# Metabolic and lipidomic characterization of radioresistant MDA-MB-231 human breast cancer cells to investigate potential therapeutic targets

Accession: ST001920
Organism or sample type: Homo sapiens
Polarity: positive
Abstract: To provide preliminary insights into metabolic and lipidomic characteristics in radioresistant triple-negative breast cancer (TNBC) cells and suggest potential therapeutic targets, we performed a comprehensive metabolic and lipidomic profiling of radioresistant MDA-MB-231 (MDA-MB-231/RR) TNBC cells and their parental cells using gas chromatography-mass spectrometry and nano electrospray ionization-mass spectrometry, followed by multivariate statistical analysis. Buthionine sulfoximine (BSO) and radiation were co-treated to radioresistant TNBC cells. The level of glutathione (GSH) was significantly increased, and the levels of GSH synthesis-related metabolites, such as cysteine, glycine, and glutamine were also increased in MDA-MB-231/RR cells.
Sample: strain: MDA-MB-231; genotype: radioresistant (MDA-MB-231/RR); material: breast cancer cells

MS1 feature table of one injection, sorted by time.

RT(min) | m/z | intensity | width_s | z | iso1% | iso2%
0.01 | 735.3 | 1.7e4 | 1 | - | - | -
0.01 | 609.9 | 2.4e4 | 1 | - | - | -
0.02 | 804.9 | 3.3e4 | 1 | - | - | -
0.02 | 1035.1 | 2.1e4 | 3 | - | - | -
0.02 | 706.5 | 2.2e4 | 4 | - | - | -
0.02 | 795.2 | 1.8e4 | 8 | - | - | -
0.03 | 592.8 | 3.3e4 | 5 | - | - | -
0.03 | 814.9 | 2.6e4 | 7 | - | - | -
0.03 | 606.8 | 2.0e4 | 4 | - | - | -
0.03 | 791.3 | 1.7e4 | 2 | - | - | -
0.03 | 1014.0 | 2.7e4 | 2 | - | - | -
0.03 | 783.3 | 1.9e4 | 1 | - | - | -
0.03 | 520.5 | 1.8e4 | 2 | - | - | -
0.03 | 719.4 | 1.8e4 | 3 | - | - | -
0.03 | 763.6 | 2.2e4 | 3 | - | - | -
0.03 | 504.5 | 2.0e4 | 2 | - | - | -
0.03 | 1033.9 | 1.7e4 | 3 | - | - | -
0.04 | 721.4 | 2.7e4 | 3 | - | - | -
0.04 | 615.1 | 2.5e4 | 2 | - | - | -
0.04 | 577.9 | 2.1e4 | 6 | - | - | -
0.04 | 894.7 | 2.0e4 | 6 | - | - | -
0.04 | 770.5 | 1.9e4 | 5 | - | - | -
0.04 | 773.5 | 1.7e4 | 2 | - | - | -
0.04 | 594.6 | 3.4e4 | 3 | - | - | -
0.04 | 832.3 | 2.4e4 | 13 | - | - | -
0.04 | 1169.2 | 2.2e4 | 7 | - | - | -
0.04 | 631.0 | 2.0e4 | 1 | - | - | -
0.04 | 617.2 | 2.0e4 | 3 | - | - | -
0.04 | 1036.1 | 1.9e4 | 1 | - | - | -
0.04 | 612.6 | 1.9e4 | 3 | - | - | -
0.04 | 777.2 | 1.9e4 | 3 | - | - | -
0.04 | 833.7 | 1.8e4 | 2 | - | - | -
0.04 | 1027.5 | 1.9e4 | 1 | - | - | -
0.04 | 1007.5 | 1.9e4 | 2 | 1 | 87 | -
0.04 | 747.2 | 1.8e4 | 3 | - | - | -
0.04 | 823.1 | 2.6e4 | 5 | - | - | -
0.04 | 676.3 | 2.1e4 | 3 | - | - | -
0.04 | 735.4 | 1.9e4 | 2 | - | - | -
0.05 | 783.2 | 2.7e4 | 1 | - | - | -
0.05 | 774.4 | 2.7e4 | 7 | - | - | -
